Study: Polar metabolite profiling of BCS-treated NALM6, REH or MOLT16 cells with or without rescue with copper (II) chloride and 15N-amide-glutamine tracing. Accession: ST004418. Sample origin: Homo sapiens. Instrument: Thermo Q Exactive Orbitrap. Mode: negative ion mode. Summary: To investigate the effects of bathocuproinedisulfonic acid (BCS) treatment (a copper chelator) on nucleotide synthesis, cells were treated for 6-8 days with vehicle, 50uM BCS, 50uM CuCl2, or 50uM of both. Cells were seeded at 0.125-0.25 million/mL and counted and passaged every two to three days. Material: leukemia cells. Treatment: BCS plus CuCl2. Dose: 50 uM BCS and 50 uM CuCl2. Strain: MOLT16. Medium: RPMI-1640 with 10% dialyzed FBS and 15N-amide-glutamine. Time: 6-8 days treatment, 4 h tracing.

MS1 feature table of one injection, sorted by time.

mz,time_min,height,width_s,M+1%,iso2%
200.021,8.55,8.9e5,17,-,-
218.031,8.55,6.9e5,25,-,-
378.049,8.55,5.9e5,12,-,-
315.017,8.55,5.5e5,6,-,-
333.028,8.55,5.3e5,11,-,-
350.042,8.55,5.2e5,9,-,-
86.001,8.55,5.2e5,7,-,-
192.041,8.55,4.9e5,17,-,-
380.053,8.55,4.1e5,10,-,-
322.047,8.55,3.8e5,9,-,-
158.995,8.55,3.7e5,12,-,-
379.069,8.55,3.3e5,9,-,-
364.070,8.55,3.2e5,12,-,-
395.083,8.55,3.1e5,18,-,-
73.030,8.55,3.1e5,20,-,-
349.059,8.55,2.9e5,16,-,-
401.085,8.55,2.7e5,4,-,-
297.007,8.55,2.7e5,7,-,-
259.027,8.55,2.6e5,4,-,-
312.011,8.55,2.5e5,4,-,-
346.059,8.55,2.4e5,12,-,-
394.043,8.55,1.8e5,4,-,-
331.068,8.55,1.8e5,8,-,-
495.081,8.55,1.8e5,9,-,-
367.033,8.55,1.7e5,4,-,-
389.065,8.55,1.7e5,4,-,-
315.035,8.55,1.6e5,9,-,-
273.043,8.55,1.6e5,6,-,-
427.053,8.55,1.6e5,10,-,-
344.044,8.57,8.1e5,8,29,-
235.047,8.57,6.1e5,12,-,-
408.060,8.57,3.7e5,16,-,-
389.053,8.57,9.2e5,6,-,-
375.999,8.57,8.9e5,9,24,-
100.041,8.57,8.3e5,19,-,-
222.993,8.57,6.8e5,6,-,-
128.001,8.57,4.7e5,9,-,-
319.079,8.57,4.0e5,31,-,-
244.024,8.57,3.9e5,4,-,-
435.059,8.57,3.7e5,9,-,-
375.038,8.57,3.3e5,8,-,-
244.047,8.57,3.2e5,15,-,-
352.042,8.57,2.8e5,8,-,-
445.044,8.57,2.7e5,7,-,-
405.068,8.57,2.6e5,22,-,-
459.060,8.57,2.2e5,10,-,-
332.032,8.57,2.1e5,7,-,-
246.058,8.57,2.1e5,4,-,-
540.086,8.57,1.9e5,6,-,-
491.049,8.57,1.7e5,6,-,-
536.072,8.57,1.7e5,6,-,-
387.106,8.57,1.6e5,4,-,-
408.079,8.57,1.6e5,3,-,-
411.048,8.57,1.5e5,4,-,-
434.062,8.57,1.4e5,4,-,-
379.033,8.59,2.4e6,11,-,-
409.044,8.60,1.2e6,13,-,-
313.018,8.60,6.9e5,10,-,-
378.037,8.60,6.9e5,12,-,-
361.023,8.60,6.9e5,8,-,-
301.038,8.60,6.9e5,6,-,-
423.006,8.60,4.2e5,6,-,-
404.045,8.60,3.8e5,13,-,-
72.993,8.60,3.7e5,7,-,-
360.027,8.60,3.0e5,4,-,-
377.074,8.60,2.5e5,4,-,-
463.055,8.60,2.4e5,6,-,-
375.058,8.60,2.4e5,4,-,-
342.045,8.60,2.4e5,4,-,-
373.079,8.60,2.3e5,7,-,-
116.985,8.60,2.2e5,13,-,-
318.052,8.60,2.2e5,10,-,-
331.012,8.60,2.1e5,4,-,-
245.079,8.60,2.1e5,4,-,-
343.047,8.60,2.0e5,9,-,-
374.054,8.60,2.0e5,4,-,-
494.097,8.60,2.0e5,3,-,-
265.057,8.60,2.0e5,4,-,-
339.058,8.60,2.0e5,4,-,-
291.975,8.60,1.9e5,3,-,-
438.090,8.60,1.6e5,4,-,-
283.988,8.60,1.6e5,4,-,-
98.967,8.62,2.1e6,23,-,-
202.974,8.62,8.5e5,16,-,-
406.044,8.62,5.3e5,12,-,-
140.985,8.62,4.5e5,12,-,-
408.047,8.62,4.0e5,10,-,-
380.037,8.62,3.0e5,12,-,-
92.928,8.62,3.0e5,12,-,-
398.058,8.62,2.7e5,9,-,-
423.040,8.62,2.1e5,4,-,-
324.047,8.62,2.1e5,4,-,-
466.085,8.62,1.9e5,10,-,-
297.023,8.62,1.9e5,12,-,-
481.021,8.62,1.7e5,4,-,-
353.037,8.62,1.7e5,4,-,-
350.074,8.62,1.7e5,4,-,-
343.029,8.62,1.5e5,9,-,-
214.997,8.64,1.3e6,17,-,-
216.994,8.64,5.1e5,16,-,-
586.993,8.64,5.0e5,6,51,-
210.984,8.64,4.6e5,25,-,-
319.031,8.64,4.6e5,12,-,-
244.024,8.64,3.1e5,6,-,-
401.057,8.64,2.6e5,9,-,-
264.073,8.64,2.4e5,19,-,-
259.978,8.64,2.3e5,4,-,-
289.057,8.64,2.1e5,4,-,-
296.016,8.64,2.1e5,6,-,-
382.053,8.64,2.1e5,4,-,-
281.028,8.64,1.9e5,7,-,-
410.959,8.64,1.9e5,4,-,-
290.100,8.64,1.8e5,6,-,-
311.052,8.64,1.6e5,3,-,-
422.005,8.64,1.6e5,12,-,-
421.003,8.64,1.6e5,4,-,-
249.992,8.64,1.5e5,4,-,-
361.040,8.64,1.5e5,7,-,-
487.096,8.64,1.4e5,12,-,-
130.024,8.67,1.3e6,17,-,-
226.013,8.67,1.1e6,20,-,-
247.047,8.67,9.0e5,17,-,-
112.990,8.67,5.8e5,19,-,-
405.029,8.67,4.5e5,8,-,-
183.008,8.67,3.1e5,7,-,-
367.052,8.67,2.8e5,6,-,-
359.024,8.67,2.3e5,11,-,-
336.036,8.67,2.3e5,4,-,-
410.047,8.67,2.3e5,9,-,-
405.048,8.67,2.1e5,9,-,-
282.055,8.67,2.0e5,7,-,-
441.016,8.67,1.8e5,13,-,-
301.068,8.67,1.5e5,4,-,-
398.968,8.67,1.5e5,3,-,-
347.074,8.67,1.4e5,3,-,-
323.063,8.69,1.5e6,33,12,-
208.987,8.69,1.3e6,29,-,-
401.066,8.69,6.1e5,8,25,-
371.047,8.69,4.8e5,17,8,-
228.010,8.69,4.8e5,5,-,-
364.119,8.69,3.9e5,10,-,-
155.001,8.69,3.7e5,4,-,-
229.987,8.69,2.2e5,7,-,-
400.069,8.69,2.2e5,7,-,-
372.074,8.69,1.9e5,3,-,-
346.079,8.69,1.6e5,10,-,-
345.058,8.69,1.5e5,4,-,-
401.084,8.69,1.5e5,4,-,-
308.099,8.69,1.4e5,4,-,-
467.086,8.69,1.4e5,4,-,-
345.075,8.71,2.1e5,6,-,-
231.052,8.72,9.1e5,12,14,-
423.090,8.72,6.2e5,9,17,-
134.047,8.72,5.2e5,15,-,-
304.068,8.72,3.9e5,17,-,-
423.060,8.72,2.6e5,7,-,-
373.069,8.72,1.4e5,7,-,-
393.080,8.74,5.3e5,10,-,-
515.090,8.74,1.9e5,13,-,-
242.081,8.74,2.4e6,12,6,-
213.983,8.74,5.4e5,31,-,-
123.063,8.74,5.3e5,13,-,-
237.062,8.74,3.2e5,21,-,-
123.022,8.74,3.0e5,9,-,-
246.026,8.74,2.0e5,7,-,-
350.976,8.74,1.9e5,6,-,-
86.025,8.74,1.8e5,6,-,-
325.042,8.76,3.2e5,15,-,-
292.073,8.77,1.8e6,12,9,34
141.032,8.77,1.5e6,12,-,-
307.031,8.77,4.6e5,20,-,-
364.070,8.77,3.6e5,22,-,-
145.033,8.77,3.0e5,6,-,-
506.982,8.77,2.2e5,12,-,-
353.038,8.77,1.5e5,18,-,-
420.129,8.77,1.4e5,12,-,-
364.058,8.79,2.1e6,19,-,-
319.048,8.79,1.1e6,16,12,-
305.052,8.79,8.4e5,15,-,-
402.118,8.79,6.5e5,13,17,-
318.053,8.79,3.2e5,13,-,-
397.080,8.79,2.1e5,9,-,-
405.097,8.79,1.5e5,7,-,-
375.086,8.79,1.2e6,7,-,-
75.009,8.79,9.3e5,6,-,-
439.149,8.79,8.7e5,11,28,-
448.124,8.79,5.4e5,13,28,-
219.072,8.79,2.8e5,9,-,-
136.006,8.79,2.5e5,15,-,-
156.014,8.79,2.3e5,12,-,-
316.117,8.79,1.8e5,10,-,-
234.063,8.81,8.5e5,12,11,-
154.016,8.81,1.1e6,83,-,-
165.034,8.81,1.1e6,12,-,-
165.032,8.81,5.6e5,10,-,-
233.067,8.81,5.4e5,16,19,18
155.037,8.81,4.3e5,16,-,-
319.100,8.81,3.5e5,11,23,-
333.045,8.81,3.1e5,15,-,-
374.090,8.81,3.0e5,8,-,-
139.053,8.81,2.9e5,23,-,-
152.997,8.81,2.7e5,16,-,-
129.032,8.81,2.6e5,26,-,-
186.042,8.81,2.4e5,25,-,-
447.140,8.81,2.2e5,16,-,-
251.078,8.81,2.1e5,9,-,-
78.959,8.81,2.0e5,12,-,-
223.047,8.81,1.4e5,9,-,-
310.067,8.83,4.7e5,14,-,-
376.089,8.83,1.8e5,13,-,-
353.054,8.84,1.5e6,20,-,-
197.023,8.84,1.4e6,12,-,-
422.144,8.84,1.4e6,9,12,6
195.052,8.84,6.2e5,9,-,-
179.021,8.84,5.6e5,18,-,-
391.089,8.84,3.3e5,15,12,-
223.000,8.84,3.0e5,12,-,-
373.045,8.84,2.9e5,8,-,-
98.025,8.84,2.7e5,23,-,-
451.091,8.84,2.0e5,15,-,-
174.014,8.84,1.8e5,25,-,-
109.042,8.84,1.7e5,23,-,-
246.063,8.84,1.6e5,18,-,-
256.096,8.86,1.8e6,12,9,-
353.071,8.86,7.0e5,10,-,-
99.009,8.86,2.0e6,18,5,-
308.068,8.86,1.0e6,13,-,-
336.063,8.86,1.0e6,16,-,-
125.026,8.86,8.5e5,20,-,-
331.089,8.86,5.5e5,6,-,-
215.057,8.86,5.4e5,16,-,-
664.119,8.86,5.2e5,8,22,-
187.023,8.86,5.2e5,12,-,-
169.993,8.86,5.2e5,34,-,-
269.015,8.86,5.0e5,15,-,-
352.058,8.86,4.4e5,12,-,-
191.038,8.86,3.6e5,13,-,-
143.037,8.86,3.6e5,18,-,-
252.034,8.86,2.8e5,16,-,-
295.067,8.86,2.6e5,15,-,-
258.985,8.86,2.6e5,5,-,-
276.073,8.86,2.4e5,36,-,-
345.068,8.86,2.4e5,11,-,-
220.047,8.86,2.3e5,11,-,-
142.016,8.86,2.2e5,22,-,-
369.085,8.86,2.0e5,9,-,-
201.983,8.86,1.7e5,20,-,-
259.978,8.86,1.7e5,10,-,-
327.058,8.86,1.5e5,10,-,-
284.042,8.88,3.5e5,12,-,-
354.058,8.88,1.9e5,15,-,-
262.057,8.89,9.6e5,25,-,-
357.068,8.89,7.1e5,15,15,-
226.050,8.89,4.3e5,10,-,-
294.083,8.89,3.0e5,11,-,-
219.176,8.89,2.9e5,20,-,-
159.031,8.89,2.6e5,16,-,-
88.012,8.89,2.1e5,16,-,-
379.089,8.89,2.0e5,25,-,-
173.047,8.89,2.0e5,9,-,-
469.101,8.89,2.0e5,16,26,-
199.172,8.89,1.9e5,22,-,-
293.070,8.89,1.5e5,20,-,-
291.073,8.91,1.5e6,29,-,-
212.076,8.91,1.1e6,32,-,-
165.048,8.91,7.6e5,13,-,-
280.029,8.91,5.1e5,15,26,-
92.048,8.91,2.9e5,12,-,-
137.026,8.91,1.8e5,23,-,-
380.065,8.93,4.4e5,22,-,-
439.091,8.94,1.4e6,10,22,5
124.000,8.94,4.5e5,28,-,-
144.969,8.94,4.2e5,12,-,-
164.987,8.94,4.2e5,7,-,-
141.021,8.94,3.4e5,26,-,-
367.069,8.94,2.4e5,8,-,-
143.109,8.94,2.2e5,22,-,-
170.019,8.94,2.1e5,13,-,-
127.042,8.94,1.5e5,6,-,-
115.078,8.94,1.5e5,12,-,-
383.065,8.96,1.2e6,18,16,-
151.005,8.96,1.2e6,15,-,-
378.068,8.96,5.6e5,15,-,-
76.970,8.96,5.6e5,28,-,-
377.054,8.96,5.1e5,12,-,-
287.041,8.96,4.8e5,18,20,-
193.036,8.96,3.3e5,16,-,-
438.095,8.96,3.2e5,12,-,-
86.025,8.96,2.2e5,18,-,-
428.096,8.96,2.0e5,20,17,-
114.021,8.96,2.0e5,23,-,-
140.037,8.96,1.8e5,23,-,-
213.080,8.96,1.6e5,20,-,-
170.011,8.96,1.5e5,12,-,-
321.081,8.98,3.5e5,15,-,-
168.055,8.98,2.9e5,13,-,-
381.085,8.98,2.4e5,16,-,-
123.011,8.98,2.3e5,22,-,-
110.993,8.98,2.0e5,22,-,-
171.043,8.98,2.0e5,12,-,-
167.006,8.98,1.7e5,9,-,-
419.065,9.00,3.8e5,10,13,-
168.014,9.01,1.6e6,13,-,-
335.063,9.01,9.3e5,14,-,-
346.056,9.01,6.3e5,11,-,-
80.965,9.01,4.3e5,25,-,-
200.999,9.01,4.2e5,23,-,-
377.085,9.01,4.1e5,13,-,-
128.001,9.01,3.6e5,28,-,-
137.037,9.01,3.4e5,19,-,-
255.993,9.01,3.1e5,11,-,-
133.042,9.01,2.8e5,13,-,-
91.022,9.01,2.6e5,25,-,-
280.068,9.01,2.4e5,19,-,-
212.003,9.01,1.8e5,9,-,-
267.062,9.01,1.7e5,13,-,-
402.014,9.01,1.7e5,10,-,-
199.074,9.01,1.6e5,10,-,-
325.059,9.01,1.5e5,12,-,-
382.081,9.03,4.7e5,15,-,-
381.049,9.03,4.2e5,11,-,-
271.058,9.03,2.4e5,15,-,-
426.070,9.03,1.5e5,6,-,-
168.044,9.03,5.4e5,10,-,-
383.986,9.03,4.5e5,11,17,-
145.022,9.03,4.3e5,6,-,-
465.070,9.03,3.9e5,10,23,-
401.057,9.03,3.8e5,15,-,-
95.980,9.03,3.3e5,25,-,-
166.056,9.03,3.0e5,25,-,-
126.021,9.03,2.7e5,28,-,-
110.026,9.03,2.6e5,28,-,-
153.032,9.03,2.5e5,23,-,-
135.058,9.03,2.4e5,25,-,-
118.016,9.03,2.3e5,25,-,-
377.073,9.03,2.0e5,12,-,-
395.047,9.03,1.9e5,8,-,-
381.032,9.03,1.6e5,10,-,-
106.997,9.03,1.5e5,22,-,-
93.035,9.03,1.4e5,7,-,-
435.079,9.05,1.9e6,18,19,9
383.048,9.05,1.9e6,8,13,-
445.044,9.05,1.7e5,9,-,-
363.039,9.06,1.3e6,9,-,-
409.044,9.06,6.5e5,7,17,-
102.020,9.06,6.3e5,23,-,-
112.990,9.06,6.0e5,12,-,-
408.060,9.06,4.8e5,9,-,-
379.033,9.06,3.7e5,7,-,-
242.177,9.06,3.1e5,25,-,-
144.032,9.06,2.7e5,10,-,-
155.001,9.06,2.6e5,7,-,-
116.037,9.06,2.2e5,26,-,-
333.028,9.06,2.1e5,10,-,-
698.080,9.06,2.1e5,7,-,-
407.064,9.06,1.9e5,10,-,-
146.047,9.06,1.9e5,9,-,-
408.047,9.06,1.8e5,9,-,-
406.044,9.06,1.6e5,9,-,-
202.037,9.06,1.5e5,7,-,-
139.025,9.06,1.4e5,13,-,-
245.031,9.08,2.3e6,15,11,-
343.043,9.08,1.9e6,16,-,-
540.055,9.08,1.6e6,8,16,-
391.034,9.08,1.5e6,9,15,-
563.950,9.08,4.5e5,16,20,8
405.029,9.08,2.8e5,7,-,-
266.089,9.08,2.2e5,24,-,-
854.131,9.08,2.1e5,6,-,-
171.141,9.08,1.7e5,10,-,-
115.042,9.08,1.7e5,23,-,-
227.203,9.08,1.6e5,12,-,-
190.952,9.08,1.5e5,6,-,-
89.025,9.11,1.7e6,32,-,-
348.063,9.11,6.9e5,6,-,-
131.000,9.11,5.8e5,6,-,-
151.053,9.11,4.7e5,10,-,-
121.031,9.11,3.7e5,28,-,-
278.999,9.11,3.5e5,7,-,-
96.978,9.11,2.8e5,22,-,-
363.057,9.11,2.4e5,10,-,-
290.089,9.11,2.3e5,11,-,-
121.042,9.11,2.1e5,16,-,-
247.094,9.11,1.5e5,3,-,-
409.009,9.11,1.5e5,9,-,-
453.016,9.11,1.5e5,4,-,-
347.044,9.13,6.5e5,7,-,-
429.049,9.13,3.3e5,7,-,-
339.058,9.13,9.7e5,49,18,-
389.034,9.13,9.3e5,10,-,-
317.033,9.13,5.1e5,7,-,-
361.023,9.13,4.6e5,7,-,-
390.037,9.13,4.2e5,11,-,-
344.046,9.13,3.4e5,14,30,30
316.036,9.13,2.8e5,4,-,-
421.063,9.13,2.5e5,10,-,-
664.109,9.13,2.4e5,8,-,-
344.074,9.13,2.4e5,4,-,-
450.091,9.13,2.0e5,4,-,-
448.079,9.13,2.0e5,8,-,-
